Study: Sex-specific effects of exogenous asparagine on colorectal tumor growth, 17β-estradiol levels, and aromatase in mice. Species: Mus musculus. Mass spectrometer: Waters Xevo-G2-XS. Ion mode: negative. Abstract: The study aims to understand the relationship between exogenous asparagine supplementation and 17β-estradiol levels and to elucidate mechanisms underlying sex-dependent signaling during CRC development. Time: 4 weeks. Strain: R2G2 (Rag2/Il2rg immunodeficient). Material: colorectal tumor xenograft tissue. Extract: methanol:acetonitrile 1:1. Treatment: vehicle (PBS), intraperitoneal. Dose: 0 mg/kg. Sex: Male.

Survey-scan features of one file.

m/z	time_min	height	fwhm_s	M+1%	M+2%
388.252	0.64	7.8e4	2	18	-
137.023	0.64	5.7e4	2	-	-
390.264	0.64	4.8e4	2	19	5
727.525	0.64	4.2e4	1	39	-
723.492	0.64	3.6e4	1	42	-
725.507	0.64	3.4e4	1	35	-
299.199	0.64	2.1e4	2	20	-
93.033	0.64	1.5e4	3	-	-
635.502	0.64	1.4e4	2	41	-
840.740	0.64	1.1e4	2	54	-
303.234	0.64	4.6e6	3	-	-
304.235	0.64	2.1e6	2	-	-
329.246	0.64	6.3e5	2	14	-
304.553	0.64	1.1e5	2	-	-
607.472	0.64	9.3e4	2	37	21
699.494	0.64	7.0e4	2	37	-
701.510	0.64	6.2e4	2	34	7
259.242	0.64	5.0e4	3	19	-
305.561	0.64	4.1e4	2	-	-
386.234	0.64	2.9e4	2	20	-
195.137	0.64	2.2e4	2	-	-
307.583	0.64	1.9e4	2	-	-
395.241	0.64	1.4e4	2	22	-
729.543	0.64	8.0e3	2	44	-
327.234	0.65	3.4e6	3	34	-
281.247	0.65	2.9e6	4	23	-
631.468	0.65	9.8e4	2	39	23
327.559	0.65	8.7e4	2	-	-
328.340	0.65	7.3e4	2	-	-
655.471	0.65	6.7e4	2	40	26
328.563	0.65	3.7e4	2	31	-
673.476	0.65	2.0e4	2	37	-
653.452	0.65	1.5e4	2	-	-
171.010	0.65	1.1e4	3	-	-
585.485	0.65	9.8e3	4	48	-
677.453	0.65	9.1e3	2	46	-
864.742	0.65	8.7e3	2	61	-
675.492	0.65	8.5e3	3	35	-
285.432	0.65	8.0e3	2	-	-
283.260	0.65	8.2e5	2	-	-
